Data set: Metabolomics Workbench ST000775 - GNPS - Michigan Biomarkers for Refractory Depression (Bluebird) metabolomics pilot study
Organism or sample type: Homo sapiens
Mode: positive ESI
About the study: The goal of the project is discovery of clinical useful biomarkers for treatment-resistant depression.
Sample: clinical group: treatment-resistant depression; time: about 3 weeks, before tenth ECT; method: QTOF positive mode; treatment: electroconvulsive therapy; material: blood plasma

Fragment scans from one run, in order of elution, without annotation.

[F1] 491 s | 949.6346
199.078 | 6; 219.174 | 34; 255.142 | 13; 311.202 | 12; 367.262 | 4; 714.442 | 3; 764.430 | 7; 820.489 | 17; 851.625 | 2; 876.543 | 26; 876.581 | 3; 889.591 | 4; 932.569 | 5; 932.609 | 16; 932.656 | 4; 949.636 | 100

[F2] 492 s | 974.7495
264.270 | 14; 614.623 | 10; 632.630 | 79; 650.643 | 10; 780.557 | 6; 956.735 | 91; 974.742 | 100

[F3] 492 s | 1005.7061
199.077 | 4; 219.174 | 19; 255.139 | 17; 283.281 | 2; 311.203 | 25; 367.263 | 6; 423.325 | 5; 658.393 | 2; 714.438 | 2; 764.425 | 4; 811.611 | 6; 820.484 | 11; 876.549 | 23; 932.607 | 34; 988.672 | 2; 988.709 | 2; 988.757 | 6; 1005.701 | 100

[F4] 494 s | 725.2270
59.063 | 6; 195.036 | 4; 324.906 | 5; 427.010 | 48; 603.025 | 45; 621.041 | 100; 643.518 | 30; 643.559 | 6; 665.015 | 15; 665.504 | 4; 725.223 | 15

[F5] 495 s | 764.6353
491.374 | 10; 575.499 | 6; 579.534 | 100; 764.628 | 40

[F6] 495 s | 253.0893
59.063 | 46; 116.969 | 75; 134.979 | 7; 195.037 | 100; 253.090 | 11

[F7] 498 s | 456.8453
162.944 | 11; 222.029 | 11; 232.982 | 8; 264.272 | 9; 293.014 | 5; 314.986 | 27; 332.998 | 6; 396.988 | 57; 418.308 | 9; 418.335 | 10; 426.811 | 16; 427.326 | 100; 427.354 | 9; 427.818 | 16; 436.325 | 7; 456.848 | 26

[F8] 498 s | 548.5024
107.048 | 19; 149.060 | 42; 163.111 | 9; 167.073 | 25; 205.118 | 9; 419.352 | 100; 475.410 | 82; 531.471 | 20; 548.496 | 67

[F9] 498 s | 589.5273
59.063 | 57; 195.052 | 23; 201.045 | 30; 288.274 | 10; 369.348 | 62; 370.335 | 23; 370.354 | 100; 370.386 | 33; 395.061 | 4; 395.081 | 16; 395.089 | 28; 491.983 | 13; 569.786 | 15; 572.475 | 19

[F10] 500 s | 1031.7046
778.612 | 11; 837.681 | 100; 1031.704 | 19

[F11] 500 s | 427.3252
104.997 | 2; 136.930 | 2; 162.947 | 17; 184.073 | 2; 222.019 | 2; 232.988 | 6; 233.001 | 5; 262.985 | 4; 264.271 | 13; 286.683 | 2; 344.996 | 2; 376.381 | 2; 406.344 | 2; 410.401 | 1; 412.326 | 2; 418.322 | 30; 418.833 | 2; 427.330 | 100

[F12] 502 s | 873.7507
184.074 | 16; 815.701 | 100; 873.747 | 18

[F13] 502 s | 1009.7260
184.075 | 13; 815.700 | 100; 1009.732 | 27

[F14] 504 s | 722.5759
233.081 | 5; 235.101 | 5; 415.357 | 8; 471.393 | 4; 499.379 | 100; 581.540 | 5; 607.567 | 33; 645.519 | 15; 673.510 | 11; 705.543 | 51

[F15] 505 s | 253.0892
59.063 | 47; 116.969 | 78; 134.979 | 7; 195.037 | 100; 253.090 | 13

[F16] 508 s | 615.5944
313.274 | 14; 314.278 | 14; 341.305 | 15; 342.308 | 16; 580.538 | 100; 598.546 | 5

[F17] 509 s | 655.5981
59.063 | 33; 264.271 | 6; 266.269 | 6; 300.285 | 6; 301.291 | 11; 355.282 | 26; 356.289 | 26; 381.301 | 15; 382.306 | 17; 383.309 | 7; 384.321 | 11; 437.355 | 6; 521.441 | 7; 522.455 | 8; 550.485 | 31; 619.613 | 27; 620.549 | 8; 637.631 | 100

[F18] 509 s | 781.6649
59.063 | 6; 184.077 | 2; 282.280 | 2; 306.283 | 3; 404.326 | 3; 598.489 | 7; 661.485 | 5; 661.514 | 5; 662.507 | 3; 720.577 | 2; 721.463 | 4; 721.560 | 33; 722.485 | 3; 722.548 | 2; 746.621 | 2; 763.652 | 2; 764.516 | 5; 781.666 | 100

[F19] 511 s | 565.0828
195.036 | 28; 310.996 | 5; 329.007 | 13; 371.054 | 100; 565.082 | 11

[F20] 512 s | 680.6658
59.063 | 19; 264.270 | 1; 381.298 | 2; 383.314 | 2; 463.372 | 2; 495.265 | 4; 519.441 | 2; 551.328 | 3; 604.600 | 5; 607.392 | 5; 621.045 | 1; 622.615 | 1; 662.630 | 1; 663.454 | 14; 670.614 | 1; 678.485 | 1; 680.664 | 100

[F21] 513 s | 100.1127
53.041 | 5; 55.057 | 100; 83.088 | 75; 100.114 | 56

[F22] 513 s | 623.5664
236.238 | 14; 237.241 | 9; 264.269 | 18; 265.273 | 16; 587.594 | 14; 605.605 | 100

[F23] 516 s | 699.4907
135.118 | 2; 295.225 | 5; 296.233 | 3; 369.353 | 31; 370.355 | 46; 579.536 | 18; 601.518 | 20; 664.567 | 5; 664.593 | 4; 699.490 | 100

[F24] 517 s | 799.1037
59.062 | 7; 217.018 | 61; 411.046 | 100; 587.057 | 7; 605.071 | 40; 799.104 | 20

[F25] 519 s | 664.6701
59.063 | 15; 278.282 | 3; 279.288 | 4; 280.289 | 1; 296.294 | 1; 339.287 | 1; 365.302 | 1; 370.350 | 1; 552.333 | 2; 587.067 | 1; 606.621 | 3; 608.397 | 1; 628.629 | 2; 629.547 | 2; 646.635 | 23; 647.548 | 1; 647.686 | 1; 664.669 | 100

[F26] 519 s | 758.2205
147.064 | 2; 184.074 | 7; 207.035 | 2; 221.084 | 4; 281.050 | 18; 295.099 | 1; 299.064 | 2; 324.990 | 1; 326.966 | 2; 341.018 | 9; 355.071 | 7; 359.027 | 1; 415.037 | 7; 429.088 | 11; 503.107 | 13; 758.222 | 100

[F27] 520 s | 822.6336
59.063 | 4; 100.113 | 3; 184.073 | 10; 217.015 | 11; 217.032 | 6; 462.387 | 2; 523.401 | 3; 549.485 | 16; 551.484 | 7; 575.488 | 4; 628.611 | 50; 658.990 | 3; 762.582 | 6; 763.573 | 3; 763.598 | 2; 763.656 | 5; 804.771 | 4; 822.631 | 100

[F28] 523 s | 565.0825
195.035 | 26; 268.949 | 4; 329.008 | 11; 371.056 | 100; 565.082 | 8

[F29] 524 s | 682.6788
59.064 | 9; 264.266 | 6; 369.351 | 9; 370.356 | 3; 383.322 | 3; 408.349 | 3; 496.259 | 3; 497.263 | 5; 553.346 | 4; 609.404 | 17; 619.612 | 11; 619.638 | 10; 637.623 | 4; 647.575 | 9; 665.423 | 4; 665.464 | 46; 665.598 | 5; 682.678 | 100

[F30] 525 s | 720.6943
59.064 | 10; 184.076 | 4; 317.216 | 2; 335.234 | 2; 369.352 | 16; 579.536 | 39; 605.548 | 3; 633.632 | 3; 644.609 | 2; 644.631 | 3; 662.641 | 2; 703.544 | 3; 703.583 | 3; 720.697 | 100

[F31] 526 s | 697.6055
59.063 | 10; 161.135 | 4; 258.228 | 2; 293.212 | 4; 294.220 | 3; 311.219 | 2; 369.353 | 19; 369.372 | 3; 370.356 | 38; 580.525 | 2; 580.547 | 5; 582.543 | 24; 618.626 | 5; 680.416 | 4; 680.565 | 4; 697.605 | 100

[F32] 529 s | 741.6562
59.063 | 100; 60.068 | 13; 202.133 | 11; 313.264 | 14; 369.355 | 15; 370.359 | 20; 468.368 | 62; 659.610 | 76; 659.640 | 20

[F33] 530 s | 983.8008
195.032 | 3; 427.365 | 4; 429.375 | 3; 445.367 | 55; 445.401 | 5; 446.380 | 5; 503.416 | 11; 503.457 | 4; 701.539 | 6; 789.589 | 2; 789.623 | 3; 907.771 | 9; 923.544 | 5; 925.746 | 2; 948.767 | 3; 966.760 | 2; 983.793 | 100

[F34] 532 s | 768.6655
184.074 | 15; 239.249 | 3; 282.278 | 5; 310.302 | 3; 328.262 | 2; 467.374 | 45; 495.408 | 39; 509.426 | 2; 579.531 | 28; 579.556 | 8; 627.517 | 2; 627.541 | 6; 686.696 | 2; 709.539 | 4; 750.564 | 2; 768.663 | 100

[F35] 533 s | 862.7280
195.031 | 14; 479.337 | 13; 532.232 | 14; 547.480 | 33; 549.482 | 13; 571.469 | 12; 599.508 | 13; 668.641 | 13; 668.672 | 16; 715.468 | 34; 802.415 | 12; 802.461 | 28; 802.492 | 25; 802.577 | 13; 804.686 | 15; 809.681 | 14; 827.661 | 17; 827.709 | 100

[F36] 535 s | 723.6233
59.063 | 14; 323.230 | 2; 454.224 | 2; 551.333 | 2; 580.364 | 3; 608.573 | 14; 636.540 | 5; 663.516 | 4; 706.508 | 43; 723.622 | 100

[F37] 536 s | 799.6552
59.063 | 1; 184.072 | 5; 217.019 | 16; 218.020 | 2; 411.047 | 23; 412.051 | 7; 526.419 | 1; 587.071 | 1; 588.060 | 1; 605.078 | 5; 606.086 | 4; 695.615 | 2; 737.441 | 2; 781.661 | 1; 799.644 | 100

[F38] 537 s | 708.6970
59.063 | 27; 264.268 | 3; 409.334 | 3; 411.349 | 6; 435.343 | 1; 463.377 | 3; 491.406 | 3; 519.438 | 2; 547.468 | 3; 575.506 | 2; 632.632 | 10; 650.656 | 1; 706.424 | 3; 708.692 | 100

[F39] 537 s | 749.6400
264.268 | 25; 614.624 | 9; 632.631 | 100; 650.637 | 31

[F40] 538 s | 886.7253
195.036 | 23; 237.083 | 87; 253.093 | 4; 589.483 | 4; 724.717 | 5; 851.708 | 22; 869.726 | 4; 886.725 | 100

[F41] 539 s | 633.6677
252.269 | 11; 253.271 | 6; 264.269 | 100; 265.273 | 83; 282.281 | 14; 283.285 | 12; 369.390 | 4; 603.621 | 7; 615.627 | 37

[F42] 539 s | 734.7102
59.063 | 11; 184.072 | 19; 437.359 | 100; 439.377 | 22; 463.375 | 54; 489.395 | 14; 491.411 | 35; 517.432 | 29; 519.426 | 8; 545.456 | 45; 547.466 | 9; 573.491 | 44; 634.639 | 9; 635.650 | 24; 635.679 | 9; 699.610 | 9; 717.596 | 21; 734.721 | 61

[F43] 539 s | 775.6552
59.063 | 7; 445.194 | 17; 463.218 | 9; 505.249 | 3; 658.638 | 3; 658.662 | 6; 699.602 | 4; 715.464 | 61; 715.507 | 6; 716.456 | 3; 775.644 | 100

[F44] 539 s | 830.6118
184.073 | 27; 195.040 | 4; 489.320 | 8; 514.348 | 14; 514.383 | 6; 672.630 | 4; 752.597 | 7; 770.592 | 85; 830.610 | 100

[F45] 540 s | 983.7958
289.287 | 4; 429.371 | 16; 445.367 | 100; 503.419 | 16; 789.610 | 4; 983.795 | 89

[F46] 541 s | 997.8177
429.372 | 100; 430.385 | 11; 445.369 | 44

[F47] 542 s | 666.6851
59.063 | 8; 278.284 | 2; 279.282 | 5; 280.286 | 2; 280.299 | 3; 311.287 | 2; 339.287 | 1; 369.354 | 32; 525.008 | 2; 630.660 | 4; 631.537 | 4; 631.565 | 2; 631.594 | 2; 648.646 | 18; 648.671 | 13; 649.669 | 2; 666.684 | 100

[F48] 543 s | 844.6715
116.968 | 2; 184.074 | 6; 195.036 | 46; 632.624 | 2; 786.603 | 17; 844.676 | 100

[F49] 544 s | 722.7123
59.063 | 11; 278.284 | 3; 369.354 | 3; 370.357 | 1; 425.360 | 1; 463.396 | 1; 479.416 | 1; 607.565 | 6; 617.635 | 1; 623.660 | 1; 628.621 | 1; 635.652 | 5; 646.649 | 4; 664.646 | 1; 704.695 | 1; 705.504 | 4; 705.622 | 2; 722.711 | 100

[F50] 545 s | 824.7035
184.071 | 81; 439.277 | 20; 523.403 | 28; 525.424 | 17; 537.487 | 43; 551.432 | 33; 551.512 | 56; 565.496 | 18; 577.521 | 20; 641.593 | 42; 764.526 | 20; 764.600 | 62; 764.653 | 100; 765.556 | 20; 765.595 | 41; 766.572 | 47; 806.580 | 17; 807.625 | 22

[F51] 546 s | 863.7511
550.465 | 9; 550.490 | 9; 564.474 | 8; 566.479 | 14; 571.468 | 10; 572.484 | 12; 573.485 | 9; 575.512 | 8; 576.514 | 19; 591.501 | 8; 600.510 | 8; 618.490 | 10; 743.464 | 8; 828.673 | 11; 828.710 | 100; 846.682 | 10; 846.707 | 14; 846.743 | 8

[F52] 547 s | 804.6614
184.071 | 17; 493.425 | 75; 495.442 | 22; 521.465 | 19; 545.460 | 19; 547.484 | 13; 573.486 | 41; 575.504 | 100; 577.518 | 17; 603.520 | 15; 603.550 | 23; 621.493 | 67; 712.624 | 17; 744.465 | 36; 745.446 | 17; 745.478 | 38; 746.612 | 12; 787.658 | 29

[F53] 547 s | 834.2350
184.073 | 5; 221.082 | 4; 281.057 | 5; 282.051 | 3; 355.070 | 8; 356.070 | 4; 357.069 | 12; 429.074 | 3; 523.472 | 3; 535.461 | 2; 537.437 | 4; 561.431 | 3; 561.460 | 4; 577.498 | 3; 589.492 | 6; 774.484 | 3; 817.696 | 10; 834.239 | 100

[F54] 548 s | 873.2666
59.062 | 15; 116.968 | 3; 184.073 | 11; 195.037 | 25; 221.156 | 1; 575.458 | 2; 599.506 | 1; 599.530 | 1; 601.522 | 3; 603.530 | 5; 679.382 | 2; 786.601 | 1; 813.435 | 3; 815.602 | 7; 815.649 | 11; 815.691 | 15; 855.584 | 5; 873.256 | 100

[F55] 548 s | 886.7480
573.486 | 8; 575.516 | 2; 587.467 | 7; 589.478 | 40; 591.483 | 4; 591.504 | 4; 599.504 | 15; 601.516 | 5; 613.482 | 5; 615.495 | 5; 851.704 | 7; 869.717 | 11; 883.928 | 2; 886.741 | 100

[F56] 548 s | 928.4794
59.063 | 3; 629.472 | 1; 629.501 | 1; 655.494 | 1; 817.515 | 1; 843.415 | 6; 863.572 | 1; 863.607 | 1; 868.594 | 1; 869.623 | 1; 870.412 | 4; 870.454 | 1; 893.620 | 2; 893.691 | 1; 901.467 | 15; 925.546 | 2; 928.473 | 100

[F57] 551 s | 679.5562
243.102 | 2; 297.151 | 4; 299.166 | 2; 353.211 | 4; 507.377 | 4; 563.443 | 6; 581.539 | 2; 619.507 | 50; 620.517 | 6; 637.520 | 14; 661.568 | 2; 661.669 | 9; 679.566 | 100

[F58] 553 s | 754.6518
59.064 | 7; 88.079 | 6; 117.041 | 7; 381.313 | 18; 407.336 | 21; 425.340 | 8; 455.355 | 27; 481.370 | 21; 523.476 | 19; 537.519 | 7; 551.502 | 30; 577.498 | 6; 577.521 | 11; 577.547 | 6; 672.598 | 5; 696.646 | 32; 719.600 | 100; 737.647 | 13

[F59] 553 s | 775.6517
59.063 | 8; 184.075 | 8; 445.200 | 29; 463.219 | 5; 715.456 | 100; 716.487 | 4; 757.549 | 11; 758.659 | 4; 775.659 | 49

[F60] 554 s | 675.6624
360.353 | 59; 640.628 | 100; 675.665 | 16

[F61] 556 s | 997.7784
429.373 | 63; 430.383 | 19; 445.367 | 23; 488.435 | 9; 504.431 | 4; 937.577 | 8; 997.782 | 100

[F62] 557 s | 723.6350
59.063 | 20; 335.228 | 2; 369.337 | 1; 369.354 | 3; 370.351 | 8; 467.431 | 1; 495.266 | 1; 534.490 | 1; 607.374 | 5; 608.571 | 12; 636.677 | 2; 663.450 | 2; 664.651 | 9; 688.633 | 8; 706.480 | 6; 706.521 | 1; 723.640 | 100

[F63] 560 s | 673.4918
358.343 | 15; 638.617 | 100

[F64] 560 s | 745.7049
88.077 | 28; 184.075 | 1; 680.626 | 2; 687.574 | 2; 745.703 | 100

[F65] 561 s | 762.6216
463.376 | 32; 465.396 | 63; 491.411 | 26; 517.430 | 7; 519.440 | 15; 545.454 | 23; 547.475 | 6; 573.489 | 27; 575.503 | 5; 601.514 | 38; 680.622 | 100; 702.611 | 6; 745.637 | 10

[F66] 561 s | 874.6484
217.019 | 47; 680.623 | 100; 874.650 | 89

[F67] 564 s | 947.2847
59.063 | 4; 947.282 | 100

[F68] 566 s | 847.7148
147.064 | 1; 184.074 | 1; 207.031 | 1; 221.087 | 6; 281.048 | 2; 295.106 | 2; 296.104 | 2; 355.070 | 1; 369.120 | 1; 370.122 | 2; 371.118 | 1; 743.448 | 2; 784.507 | 2; 789.591 | 1; 789.641 | 2; 829.722 | 1; 830.272 | 2; 847.725 | 100

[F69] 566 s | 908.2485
221.084 | 3; 281.050 | 4; 282.050 | 2; 341.016 | 3; 355.072 | 8; 357.067 | 3; 429.085 | 6; 430.081 | 4; 431.087 | 6; 597.482 | 26; 599.505 | 21; 891.261 | 3; 891.673 | 2; 891.736 | 6; 893.682 | 2; 893.715 | 2; 893.752 | 4; 908.256 | 100

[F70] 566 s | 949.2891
59.064 | 4; 217.012 | 1; 373.315 | 1; 461.337 | 1; 500.418 | 1; 755.618 | 11; 755.643 | 4; 913.428 | 1; 949.284 | 100

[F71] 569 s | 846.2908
147.066 | 2; 207.034 | 4; 221.084 | 19; 281.051 | 7; 295.103 | 12; 355.068 | 3; 369.121 | 19; 443.143 | 2; 549.478 | 2; 551.472 | 2; 589.501 | 2; 788.607 | 3; 828.754 | 3; 829.250 | 2; 829.636 | 5; 829.690 | 2; 843.641 | 1; 846.294 | 100

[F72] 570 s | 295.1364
116.968 | 60; 134.978 | 8; 195.036 | 96; 196.039 | 4; 237.084 | 100; 277.216 | 8

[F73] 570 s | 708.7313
59.061 | 16; 135.118 | 4; 161.130 | 5; 215.173 | 4; 295.221 | 4; 295.236 | 7; 367.324 | 4; 367.341 | 11; 369.351 | 89; 385.336 | 4; 411.414 | 4; 593.510 | 15; 673.599 | 29; 691.581 | 4; 706.463 | 5; 708.730 | 100

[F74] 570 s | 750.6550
88.076 | 2; 369.351 | 2; 451.377 | 4; 453.390 | 13; 463.379 | 3; 477.391 | 10; 479.413 | 2; 491.405 | 4; 493.422 | 3; 494.484 | 2; 521.454 | 2; 533.448 | 3; 549.490 | 4; 561.483 | 6; 575.501 | 11; 589.516 | 2; 732.733 | 2; 750.654 | 100
